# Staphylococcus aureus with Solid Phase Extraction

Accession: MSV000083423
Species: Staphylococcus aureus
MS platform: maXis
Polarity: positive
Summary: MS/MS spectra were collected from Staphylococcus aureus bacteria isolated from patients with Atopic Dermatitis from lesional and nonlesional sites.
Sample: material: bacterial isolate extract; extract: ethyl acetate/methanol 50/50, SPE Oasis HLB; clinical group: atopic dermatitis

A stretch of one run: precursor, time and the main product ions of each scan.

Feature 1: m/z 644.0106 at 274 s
283.013  79
287.191  73
299.927  110
325.987  85
357.228  77
415.973  85
453.992  71
476.885  94
588.404  92
644.009  1000

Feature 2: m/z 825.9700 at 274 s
263.900  178
266.868  214
357.901  166
449.897  175
568.390  184
581.964  169
695.939  268
755.332  172
823.015  169
825.966  1000

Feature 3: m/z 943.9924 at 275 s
175.109  116
270.240  104
294.209  104
444.859  95
462.978  49
540.784  114
679.015  47
685.279  40
866.921  80
943.991  1000

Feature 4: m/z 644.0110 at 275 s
116.078  146
173.073  129
213.071  134
226.896  109
369.925  117
381.041  112
430.938  117
492.820  102
586.829  131
644.015  1000

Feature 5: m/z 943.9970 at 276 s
155.066  57
263.054  78
278.125  99
316.995  105
339.230  105
359.796  82
567.052  84
647.323  103
862.907  78
943.989  1000

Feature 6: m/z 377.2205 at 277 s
161.085  38
211.077  106
309.964  36
317.185  55
335.000  40
337.215  89
374.818  83
377.220  1000

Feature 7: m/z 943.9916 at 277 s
414.690  76
430.968  67
433.990  89
482.195  53
493.265  51
560.023  66
626.134  54
637.350  71
905.228  100
943.988  1000

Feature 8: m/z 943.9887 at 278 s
156.069  87
199.092  65
249.125  93
317.165  85
385.878  59
396.785  76
400.041  109
447.735  70
638.719  70
943.990  1000

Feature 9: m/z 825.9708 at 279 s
245.877  99
263.898  77
264.875  86
335.902  77
449.912  130
469.928  119
561.928  82
780.924  80
823.066  81
825.963  1000

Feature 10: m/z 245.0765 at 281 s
120.079  142
124.086  103
162.970  76
188.043  103
226.168  51
243.190  119
243.254  41
245.077  1000

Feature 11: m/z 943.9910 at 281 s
142.043  114
155.070  112
164.921  107
190.165  129
294.980  102
309.119  100
315.290  96
423.359  232
441.323  120
943.985  1000

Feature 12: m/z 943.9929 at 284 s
99.044  117
217.189  134
275.238  134
315.279  119
424.380  119
441.365  198
547.197  179
599.435  141
797.488  124
943.989  1000

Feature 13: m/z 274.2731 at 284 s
107.072  1000
202.108  733
254.145  884
256.269  433
261.076  617

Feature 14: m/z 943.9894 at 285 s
203.065  126
216.859  96
247.058  83
319.063  92
561.233  83
649.050  77
649.336  77
866.983  111
889.807  66
943.996  1000

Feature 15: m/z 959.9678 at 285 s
96.016  193
200.100  159
431.901  161
472.696  133
490.922  139
602.937  153
943.000  142
957.984  167
958.037  156
959.977  1000

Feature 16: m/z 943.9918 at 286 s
145.046  115
225.012  82
285.864  98
297.940  91
473.288  59
478.790  63
657.031  130
689.374  67
892.639  115
943.989  1000

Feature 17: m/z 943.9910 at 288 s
403.021  683
523.074  732
546.835  805
587.980  878
618.784  1000
630.995  317
681.058  341
746.085  561
753.922  463
902.463  902

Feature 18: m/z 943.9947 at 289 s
156.068  103
217.079  85
252.106  96
290.890  48
340.186  110
343.223  92
380.250  77
396.940  59
674.189  118
943.997  1000

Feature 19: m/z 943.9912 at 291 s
112.052  99
295.990  98
342.159  86
352.813  90
408.365  88
478.831  54
566.161  71
678.979  98
879.677  79
943.993  1000

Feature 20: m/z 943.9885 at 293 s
169.044  134
199.080  164
532.116  94
608.061  81
679.102  91
726.829  64
795.318  85
865.901  66
904.927  72
943.987  1000

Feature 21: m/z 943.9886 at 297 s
241.117  95
253.960  101
319.115  108
323.112  75
412.887  116
438.948  108
447.137  72
468.205  106
569.000  81
943.990  1000

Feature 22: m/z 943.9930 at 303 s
257.976  65
337.091  50
517.145  57
548.938  95
766.419  67
796.943  74
843.965  60
905.021  50
922.013  112
943.988  1000

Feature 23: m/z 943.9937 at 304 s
165.087  164
247.897  158
275.084  135
288.923  141
324.260  132
401.837  124
424.471  181
657.915  193
870.828  141
943.981  1000

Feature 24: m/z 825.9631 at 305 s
239.091  132
250.908  121
264.882  142
339.011  130
449.926  123
485.127  146
581.930  206
583.934  140
823.020  127
825.968  1000

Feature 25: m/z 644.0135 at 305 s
175.079  189
250.045  126
287.041  282
320.878  196
353.046  133
362.864  100
398.978  123
530.969  159
605.763  133
644.018  1000

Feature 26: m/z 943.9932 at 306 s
155.067  143
245.113  133
343.900  96
367.175  146
538.079  88
696.952  172
701.965  133
717.044  90
903.023  111
943.990  1000

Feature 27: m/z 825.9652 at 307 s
155.067  89
228.883  65
247.887  60
263.902  87
292.136  73
314.943  78
411.905  70
487.945  62
693.954  114
825.974  1000

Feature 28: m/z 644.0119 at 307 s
165.093  167
233.900  214
295.910  53
300.926  125
315.143  139
448.759  117
526.719  50
601.997  146
602.339  71
644.013  1000

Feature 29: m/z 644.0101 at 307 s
123.081  130
132.975  115
189.049  133
229.087  151
241.873  102
321.189  144
443.032  175
466.232  117
628.773  133
644.010  1000

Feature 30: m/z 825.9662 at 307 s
174.958  212
183.923  183
228.914  209
248.919  183
262.892  218
477.975  195
579.905  224
583.943  218
693.961  192
825.974  1000

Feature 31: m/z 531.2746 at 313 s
119.085  1000
120.088  69
133.064  142
178.094  57
187.112  92
217.098  55
263.128  279
307.116  72
398.205  73
531.271  362

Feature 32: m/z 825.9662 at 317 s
263.912  65
266.884  104
268.888  79
325.907  55
337.919  58
357.916  60
433.937  104
581.940  94
582.894  57
825.970  1000

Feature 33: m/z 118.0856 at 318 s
118.086  1000

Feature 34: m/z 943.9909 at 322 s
290.127  117
340.230  86
364.137  100
512.012  65
600.985  77
662.078  65
704.205  82
804.430  121
826.947  31
943.991  1000

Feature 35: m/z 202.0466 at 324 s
127.076  208
159.966  128
177.978  147
178.974  179
180.020  182
182.943  211
202.048  1000

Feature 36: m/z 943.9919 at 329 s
155.070  136
258.026  60
370.179  63
417.150  79
660.827  93
713.692  58
741.324  60
761.045  66
898.967  55
943.984  1000

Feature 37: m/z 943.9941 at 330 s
207.036  78
373.057  55
383.154  78
406.912  63
515.429  78
551.010  63
605.028  50
662.923  65
797.023  75
943.982  1000

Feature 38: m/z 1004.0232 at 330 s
238.122  212
370.828  273
426.212  196
474.170  200
506.852  212
598.810  204
644.014  204
943.906  315
943.981  1000
944.986  342

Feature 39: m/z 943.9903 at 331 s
189.055  117
541.353  82
544.548  74
595.006  82
608.920  53
654.100  76
663.677  117
685.375  80
901.993  47
943.984  1000

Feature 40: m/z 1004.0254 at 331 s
155.071  139
287.131  155
390.164  139
474.172  123
475.146  129
591.757  161
804.550  126
943.868  258
944.002  1000
944.128  139

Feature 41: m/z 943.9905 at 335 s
217.081  53
275.113  108
369.886  75
420.206  113
518.285  52
528.929  102
690.921  55
747.116  61
887.371  63
943.994  1000

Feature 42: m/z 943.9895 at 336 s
155.067  132
268.994  95
489.980  105
601.841  88
842.398  83
850.023  120
851.080  78
864.768  112
902.005  85
943.996  1000

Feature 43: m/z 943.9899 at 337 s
341.206  70
491.038  70
533.030  100
691.154  70
704.636  58
775.386  60
796.897  74
857.003  58
921.119  97
943.999  1000

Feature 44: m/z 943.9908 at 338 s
257.114  93
405.047  114
412.881  49
431.133  59
552.062  75
634.522  89
857.996  49
904.016  75
941.374  56
943.984  1000

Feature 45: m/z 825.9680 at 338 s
164.922  168
263.058  150
268.885  189
275.908  187
290.804  158
317.206  174
357.894  168
581.935  161
693.961  184
825.962  1000

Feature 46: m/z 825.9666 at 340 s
230.070  104
245.886  166
261.919  125
299.936  104
339.904  104
561.923  122
581.915  124
644.978  108
733.064  102
825.963  1000

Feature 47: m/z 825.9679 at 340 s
269.003  77
424.860  82
487.996  75
530.999  95
564.922  81
581.970  77
628.975  100
693.947  103
822.852  71
825.969  1000

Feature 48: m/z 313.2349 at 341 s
85.103  227
123.079  102
181.012  102
181.081  133
237.172  91
255.011  139
255.131  163
291.854  114
295.216  139
313.235  1000

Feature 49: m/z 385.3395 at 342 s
147.118  197
239.887  92
258.014  68
259.857  139
315.164  119
323.317  169
326.024  210
347.195  173
374.444  61
385.339  1000

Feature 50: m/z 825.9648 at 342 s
227.927  119
254.923  106
278.903  81
357.856  89
452.919  118
467.930  108
471.910  127
601.930  114
693.941  112
825.968  1000

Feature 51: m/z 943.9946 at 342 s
245.087  79
351.836  90
500.772  120
505.212  102
516.773  87
614.173  97
617.071  90
737.030  82
942.073  97
943.988  1000

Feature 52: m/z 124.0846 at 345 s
123.120  392
124.086  1000

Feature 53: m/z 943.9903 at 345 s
222.880  91
630.201  106
688.881  138
807.850  81
817.004  79
822.260  108
864.721  133
883.996  91
890.733  91
943.995  1000

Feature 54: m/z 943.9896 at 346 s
155.062  122
272.982  105
304.831  120
349.973  96
678.404  114
780.426  146
824.882  192
900.912  143
923.765  96
943.989  1000

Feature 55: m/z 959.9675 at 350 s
220.930  208
368.891  186
455.973  148
500.205  203
560.955  161
825.977  343
915.082  161
957.924  136
957.995  458
959.958  1000

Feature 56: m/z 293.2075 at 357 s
80.942  235
152.964  154
273.210  50
293.209  1000

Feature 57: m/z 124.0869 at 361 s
123.580  43
124.087  1000

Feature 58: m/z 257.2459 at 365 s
135.121  110
148.098  188
166.994  110
216.118  134
217.150  121
233.033  118
238.171  108
257.245  1000

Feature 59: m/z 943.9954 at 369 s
248.821  207
322.852  259
411.193  337
477.248  378
555.685  197
559.153  176
585.935  176
634.561  228
657.824  332
943.988  1000

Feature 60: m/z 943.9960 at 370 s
253.095  107
332.847  130
379.271  89
494.912  76
573.026  87
614.316  91
617.102  78
633.147  100
941.532  98
943.995  1000

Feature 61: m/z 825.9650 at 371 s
245.887  143
301.274  129
346.926  112
452.243  118
469.902  105
581.932  211
693.938  259
695.913  106
759.011  118
825.962  1000

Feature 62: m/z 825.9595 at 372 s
254.925  206
328.174  159
337.896  206
350.966  149
360.236  129
376.947  97
624.972  99
693.944  310
822.024  109
825.958  1000

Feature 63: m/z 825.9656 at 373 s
282.060  126
342.187  152
355.870  150
375.144  179
451.900  128
515.124  139
520.953  143
579.021  126
695.947  161
825.964  1000

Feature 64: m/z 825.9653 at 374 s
90.972  659
175.970  583
245.893  1000
331.084  593
348.980  714
357.904  440
468.329  418
469.922  989
555.937  462
581.927  538

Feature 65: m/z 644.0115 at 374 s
273.787  53
287.124  120
296.898  91
325.215  133
520.976  96
641.504  29
644.008  1000

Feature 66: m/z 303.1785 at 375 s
171.021  252
193.897  96
221.084  101
221.101  116
231.032  91
233.146  126
237.097  381
285.171  250
301.143  139
303.183  1000

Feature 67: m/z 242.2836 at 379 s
125.128  142
242.287  1000

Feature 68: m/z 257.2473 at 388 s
103.075  472
130.973  458
187.164  611
233.041  1000
239.240  709
248.881  611

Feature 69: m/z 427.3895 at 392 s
84.080  71
112.066  78
120.067  58
177.086  62
242.293  57
310.281  102
364.358  68
411.328  169
412.347  63
427.387  1000

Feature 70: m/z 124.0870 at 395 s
116.869  36
124.086  1000

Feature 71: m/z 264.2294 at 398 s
109.104  83
264.229  1000

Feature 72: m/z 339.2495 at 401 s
337.120  20
339.250  1000

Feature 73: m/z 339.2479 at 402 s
127.149  682
296.302  515
321.170  1000
337.232  273

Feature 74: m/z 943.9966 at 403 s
133.098  300
258.988  200
292.116  208
340.885  213
393.901  221
493.165  154
622.157  171
627.793  246
896.453  250
943.985  1000

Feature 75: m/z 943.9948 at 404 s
117.093  182
193.067  131
318.827  137
330.899  155
435.106  134
474.915  190
498.067  146
543.155  229
583.732  131
943.994  1000

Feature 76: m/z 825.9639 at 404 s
162.998  120
175.990  159
254.924  129
258.826  132
357.898  122
386.956  139
573.985  150
693.922  113
731.932  115
825.975  1000

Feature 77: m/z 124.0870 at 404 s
115.962  133
124.085  1000

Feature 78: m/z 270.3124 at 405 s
252.226  91
270.312  1000

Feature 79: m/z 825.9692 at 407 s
201.772  135
245.878  145
247.891  189
261.906  138
263.903  156
357.898  148
457.966  186
473.114  143
507.135  145
825.966  1000

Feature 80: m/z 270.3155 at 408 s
133.101  110
270.312  1000

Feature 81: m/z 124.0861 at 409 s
107.059  67
124.087  1000

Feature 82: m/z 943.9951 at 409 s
112.048  126
113.061  203
216.973  161
298.006  129
597.232  213
603.981  87
662.821  110
767.459  132
941.404  87
943.995  1000

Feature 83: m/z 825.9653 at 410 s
162.960  89
241.005  87
337.898  91
423.153  120
429.908  93
509.032  113
636.830  93
695.936  95
725.655  128
825.967  1000

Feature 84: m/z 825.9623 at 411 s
198.973  121
210.970  121
250.889  98
321.924  125
545.107  107
556.845  105
578.195  98
581.944  121
762.668  96
825.967  1000

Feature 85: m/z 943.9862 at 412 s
246.879  129
502.833  110
531.248  122
548.241  212
768.502  98
839.004  94
878.165  137
925.503  63
943.990  1000

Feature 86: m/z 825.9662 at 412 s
198.953  189
275.900  344
287.885  193
357.893  210
377.895  256
454.202  298
528.250  198
559.924  244
693.942  260
825.971  1000

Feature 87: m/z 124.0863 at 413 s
115.962  126
124.086  1000

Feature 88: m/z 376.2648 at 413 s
102.944  120
117.065  191
145.105  290
146.101  49
159.118  682
160.130  247
230.150  1000
231.140  201
376.262  516

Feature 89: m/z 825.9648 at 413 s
234.946  779
243.901  1000
245.894  558
335.900  570
531.237  720
572.300  651
693.978  570
758.819  570
769.491  907
823.776  639

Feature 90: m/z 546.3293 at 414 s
263.048  250
319.108  486
375.177  1000
376.174  183
431.231  178
432.246  185
487.294  846
488.303  307
489.296  115
509.298  109

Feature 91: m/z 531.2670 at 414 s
263.044  1000
264.034  710
319.112  618
319.937  658
320.102  566
375.169  802
376.181  802
452.787  539
487.301  947
529.104  487

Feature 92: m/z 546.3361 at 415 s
179.109  148
263.046  319
319.108  288
375.168  1000
431.233  451
432.237  135
444.292  124
487.296  466
488.305  518
499.058  171

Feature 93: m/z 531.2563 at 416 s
240.957  82
263.041  127
360.128  114
421.931  63
432.260  175
443.243  108
485.237  124
499.195  66
508.715  122
531.262  1000

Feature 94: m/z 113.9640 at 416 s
108.957  1000

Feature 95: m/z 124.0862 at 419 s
81.070  243
124.088  1000

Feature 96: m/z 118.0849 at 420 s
118.084  1000
118.140  79

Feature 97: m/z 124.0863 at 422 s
123.095  99
123.990  38
124.037  93
124.087  1000

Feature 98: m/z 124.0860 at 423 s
105.961  155
124.088  1000

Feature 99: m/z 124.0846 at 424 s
123.094  108
123.964  119
124.040  108
124.085  1000

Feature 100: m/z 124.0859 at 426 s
123.971  112
124.036  153
124.087  1000
